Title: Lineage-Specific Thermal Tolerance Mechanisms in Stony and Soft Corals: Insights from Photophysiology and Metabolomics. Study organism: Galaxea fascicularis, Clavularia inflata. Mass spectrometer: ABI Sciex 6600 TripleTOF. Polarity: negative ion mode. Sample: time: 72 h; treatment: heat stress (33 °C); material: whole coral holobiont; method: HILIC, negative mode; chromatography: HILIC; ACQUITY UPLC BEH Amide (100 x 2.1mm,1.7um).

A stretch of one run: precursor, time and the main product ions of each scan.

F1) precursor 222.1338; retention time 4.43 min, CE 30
• 59.0141 → 1000

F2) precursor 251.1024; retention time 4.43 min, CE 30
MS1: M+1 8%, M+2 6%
• 65.9978 → 570
• 130.0876 → 1000

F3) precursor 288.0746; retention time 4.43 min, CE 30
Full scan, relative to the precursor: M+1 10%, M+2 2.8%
• 41.9994 → 51
• 58.0321 → 42
• 125.0380 → 57
• 130.0880 → 1000
• 136.0520 → 46
• 139.0499 → 184
• 141.0298 → 56
• 154.0625 → 82
• 198.0076 → 55

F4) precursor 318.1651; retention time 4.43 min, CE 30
• 59.0138 → 1000
• 130.0888 → 58
• 157.0337 → 326
• 200.1428 → 55
• 201.0252 → 325

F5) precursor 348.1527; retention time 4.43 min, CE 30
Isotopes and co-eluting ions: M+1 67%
• 204.0309 → 1000

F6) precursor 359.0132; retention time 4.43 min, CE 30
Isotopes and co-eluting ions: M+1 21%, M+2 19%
• 59.0144 → 304
• 157.0349 → 51
• 173.0104 → 276
• 201.0239 → 198
• 217.0012 → 1000

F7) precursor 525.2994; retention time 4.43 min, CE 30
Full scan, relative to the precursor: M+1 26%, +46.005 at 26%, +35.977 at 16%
• 213.1220 → 37
• 410.2431 → 179
• 525.3025 → 1000

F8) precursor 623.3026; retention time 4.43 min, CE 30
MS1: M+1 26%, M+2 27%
• 176.0917 → 57
• 272.0996 → 214
• 387.9871 → 255
• 549.2726 → 203
• 579.2722 → 676
• 579.3063 → 312
• 593.2888 → 1000

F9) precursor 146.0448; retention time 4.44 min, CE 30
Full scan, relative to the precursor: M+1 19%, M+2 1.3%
• 52.0200 → 436
• 54.0370 → 1000
• 57.0352 → 571
• 58.0316 → 461
• 74.0229 → 130
• 84.0038 → 277
• 84.0102 → 208

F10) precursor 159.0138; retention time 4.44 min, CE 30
• 42.0004 → 71
• 59.0135 → 1000
• 97.0292 → 81
• 116.9263 → 59

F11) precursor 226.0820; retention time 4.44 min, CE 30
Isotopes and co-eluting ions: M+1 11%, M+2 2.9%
• 109.0407 → 77
• 127.0510 → 83
• 128.0362 → 42
• 130.0862 → 1000
• 145.0611 → 156

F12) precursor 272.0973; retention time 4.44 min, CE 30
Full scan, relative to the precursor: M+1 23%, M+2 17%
• 59.0132 → 307
• 130.0878 → 1000
• 159.0710 → 42
• 210.0601 → 109
• 212.0845 → 61

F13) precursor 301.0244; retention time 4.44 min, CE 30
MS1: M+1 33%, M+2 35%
• 59.0142 → 531
• 115.0282 → 137
• 159.0132 → 1000
• 201.0222 → 453

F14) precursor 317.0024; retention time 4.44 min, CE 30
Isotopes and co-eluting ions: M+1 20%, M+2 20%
• 59.0133 → 498
• 115.0282 → 267
• 141.0034 → 79
• 159.0115 → 1000
• 159.0208 → 189
• 173.0150 → 262
• 174.9938 → 88
• 217.0010 → 710
• 217.0114 → 196
• 256.9835 → 426
• 298.9878 → 115

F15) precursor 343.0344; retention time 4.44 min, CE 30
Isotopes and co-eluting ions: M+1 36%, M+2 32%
• 59.0137 → 312
• 130.0875 → 53
• 157.0347 → 145
• 201.0269 → 1000
• 283.2690 → 49

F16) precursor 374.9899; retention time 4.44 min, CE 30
• 59.0148 → 104
• 156.9841 → 41
• 173.0124 → 381
• 217.0022 → 1000

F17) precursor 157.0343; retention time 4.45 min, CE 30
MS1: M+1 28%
• 59.0148 → 1000

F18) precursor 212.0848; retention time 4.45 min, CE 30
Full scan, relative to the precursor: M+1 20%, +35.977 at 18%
• 59.0127 → 90
• 76.9696 → 974
• 94.9793 → 968
• 130.0870 → 1000

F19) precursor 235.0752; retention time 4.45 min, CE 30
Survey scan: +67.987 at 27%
• 46.9979 → 446
• 59.0128 → 1000

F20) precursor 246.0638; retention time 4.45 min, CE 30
• 96.0448 → 206
• 98.9755 → 626
• 120.0461 → 689
• 130.0876 → 598
• 141.9816 → 1000
• 142.9648 → 502

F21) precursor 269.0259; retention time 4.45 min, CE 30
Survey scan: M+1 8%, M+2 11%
• 106.9806 → 201
• 124.0077 → 1000
• 193.0217 → 202
• 219.0420 → 359
• 269.0297 → 637

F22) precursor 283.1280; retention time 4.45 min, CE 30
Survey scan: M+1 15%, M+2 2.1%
• 59.0133 → 313
• 61.9888 → 1000
• 149.1072 → 136
• 157.0381 → 107
• 159.0886 → 62
• 189.1008 → 203
• 195.0792 → 64
• 201.0212 → 158

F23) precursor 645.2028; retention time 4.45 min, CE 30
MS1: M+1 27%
• 128.0386 → 1000
• 231.0413 → 403
• 249.0512 → 418
• 613.1639 → 219

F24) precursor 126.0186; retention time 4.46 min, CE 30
• 41.9975 → 1000

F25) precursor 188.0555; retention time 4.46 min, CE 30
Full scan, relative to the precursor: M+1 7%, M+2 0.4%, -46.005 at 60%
• 45.9947 → 1000

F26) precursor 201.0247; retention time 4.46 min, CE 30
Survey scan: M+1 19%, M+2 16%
• 59.0141 → 1000

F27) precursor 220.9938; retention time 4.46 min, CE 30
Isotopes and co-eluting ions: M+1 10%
• 59.0130 → 1000
• 93.0454 → 153
• 137.0342 → 155
• 154.0644 → 131
• 160.9715 → 151

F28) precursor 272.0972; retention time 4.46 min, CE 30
• 59.0135 → 59
• 61.9868 → 55
• 130.0867 → 1000

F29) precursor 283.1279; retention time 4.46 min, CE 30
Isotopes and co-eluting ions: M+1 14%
• 59.0140 → 180
• 61.9880 → 1000
• 149.1055 → 52
• 157.0344 → 54
• 159.0887 → 51
• 189.1024 → 111
• 201.0255 → 45

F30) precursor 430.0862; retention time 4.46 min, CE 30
• 130.0853 → 269
• 142.0610 → 120
• 217.0043 → 298
• 272.1070 → 555
• 288.0753 → 1000

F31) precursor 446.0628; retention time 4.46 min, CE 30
• 130.0895 → 143
• 217.0031 → 74
• 288.0747 → 1000
• 446.0621 → 53

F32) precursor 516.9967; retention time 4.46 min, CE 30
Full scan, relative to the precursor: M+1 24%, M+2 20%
• 217.0006 → 1000
• 317.9510 → 99
• 359.1420 → 157
• 374.9562 → 215
• 374.9915 → 671

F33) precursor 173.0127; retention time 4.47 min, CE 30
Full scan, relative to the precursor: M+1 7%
• 136.9399 → 1000

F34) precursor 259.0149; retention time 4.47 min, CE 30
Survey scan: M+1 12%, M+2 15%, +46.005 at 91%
• 59.0143 → 87
• 59.0197 → 43
• 80.9605 → 102
• 96.9608 → 1000
• 138.9714 → 233
• 159.0118 → 427

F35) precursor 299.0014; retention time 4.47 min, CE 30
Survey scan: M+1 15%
• 59.0143 → 862
• 156.9753 → 91
• 156.9872 → 272
• 157.0360 → 45
• 173.0154 → 1000
• 216.9019 → 213
• 217.0047 → 720
• 223.0237 → 270

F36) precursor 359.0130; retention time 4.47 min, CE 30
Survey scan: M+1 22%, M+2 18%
• 59.0140 → 356
• 156.9795 → 64
• 173.0105 → 227
• 201.0222 → 329
• 217.0012 → 1000

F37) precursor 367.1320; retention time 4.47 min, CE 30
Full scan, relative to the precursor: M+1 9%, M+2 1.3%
• 58.0306 → 138
• 59.0186 → 70
• 102.0193 → 558
• 146.0460 → 1000
• 187.1259 → 62

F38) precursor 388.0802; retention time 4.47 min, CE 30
• 130.0879 → 783
• 210.0580 → 398
• 212.0784 → 1000
• 256.9637 → 220
• 256.9825 → 991

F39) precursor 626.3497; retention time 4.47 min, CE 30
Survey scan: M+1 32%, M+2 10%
• 582.2991 → 96
• 626.3531 → 1000

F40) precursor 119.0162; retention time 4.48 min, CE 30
• 59.0151 → 1000

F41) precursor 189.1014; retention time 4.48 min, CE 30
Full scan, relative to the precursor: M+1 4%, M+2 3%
• 59.0125 → 1000

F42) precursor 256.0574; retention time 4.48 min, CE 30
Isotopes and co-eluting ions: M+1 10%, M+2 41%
• 255.9597 → 1000

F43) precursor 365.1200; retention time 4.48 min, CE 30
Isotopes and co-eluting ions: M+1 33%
• 59.0138 → 355
• 82.0314 → 269
• 126.0164 → 1000
• 144.0293 → 119
• 189.0997 → 272
• 201.0327 → 842

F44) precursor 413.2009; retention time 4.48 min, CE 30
• 129.0648 → 1000
• 297.1949 → 405
• 383.1928 → 919

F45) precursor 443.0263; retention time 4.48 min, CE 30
• 201.0203 → 136
• 203.0219 → 274
• 217.0026 → 708
• 218.0038 → 142
• 301.0270 → 1000
• 425.1632 → 990

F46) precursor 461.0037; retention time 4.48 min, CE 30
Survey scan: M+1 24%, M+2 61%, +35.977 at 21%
• 318.9727 → 1000
• 318.9877 → 1000

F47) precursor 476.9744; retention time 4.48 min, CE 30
• 334.9510 → 1000

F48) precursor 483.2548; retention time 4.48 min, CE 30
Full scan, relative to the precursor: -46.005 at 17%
• 152.0685 → 84
• 325.1968 → 646
• 439.2181 → 1000

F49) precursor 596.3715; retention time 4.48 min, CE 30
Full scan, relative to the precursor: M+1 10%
• 355.1957 → 105
• 411.2704 → 226
• 536.1568 → 86
• 596.3702 → 1000

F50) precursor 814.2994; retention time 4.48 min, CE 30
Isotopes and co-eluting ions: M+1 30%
• 538.2840 → 65
• 736.3105 → 151
• 770.3157 → 193
• 814.2981 → 1000

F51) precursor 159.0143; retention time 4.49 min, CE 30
• 59.0150 → 1000
• 99.9257 → 94
• 116.9308 → 273

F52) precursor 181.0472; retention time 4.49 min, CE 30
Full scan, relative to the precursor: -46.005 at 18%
• 41.9996 → 865
• 68.0262 → 472
• 69.0080 → 317
• 110.0481 → 1000

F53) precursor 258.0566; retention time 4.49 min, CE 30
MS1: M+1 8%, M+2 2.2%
• 59.0136 → 1000
• 61.9885 → 911
• 88.0402 → 271

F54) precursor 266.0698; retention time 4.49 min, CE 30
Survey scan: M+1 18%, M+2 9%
• 96.9586 → 1000

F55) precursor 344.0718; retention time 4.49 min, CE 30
• 59.0130 → 316
• 134.0474 → 323
• 157.0386 → 67
• 158.0395 → 100
• 201.0266 → 489
• 202.0260 → 1000

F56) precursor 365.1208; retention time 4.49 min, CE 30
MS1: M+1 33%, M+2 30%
• 59.0160 → 293
• 126.0196 → 1000
• 144.0330 → 458
• 189.0987 → 350

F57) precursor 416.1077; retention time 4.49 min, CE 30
• 83.0106 → 93
• 98.0277 → 201
• 126.0220 → 570
• 198.0670 → 1000
• 203.0169 → 434
• 216.9411 → 598
• 272.0919 → 838

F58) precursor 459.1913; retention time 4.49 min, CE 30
• 114.0542 → 320
• 115.0513 → 362
• 159.0136 → 260
• 159.0781 → 94
• 216.9975 → 496
• 283.0222 → 252
• 298.9902 → 130
• 301.0222 → 260
• 316.1219 → 133
• 317.0035 → 1000
• 415.1663 → 534
• 459.1879 → 722

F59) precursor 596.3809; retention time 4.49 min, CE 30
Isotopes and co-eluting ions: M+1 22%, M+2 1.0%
• 355.1953 → 232
• 411.2564 → 526
• 411.2790 → 138
• 428.3017 → 875
• 596.3787 → 1000

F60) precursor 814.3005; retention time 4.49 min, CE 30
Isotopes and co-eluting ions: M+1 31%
• 538.2795 → 210
• 770.2943 → 13
• 814.2938 → 1000
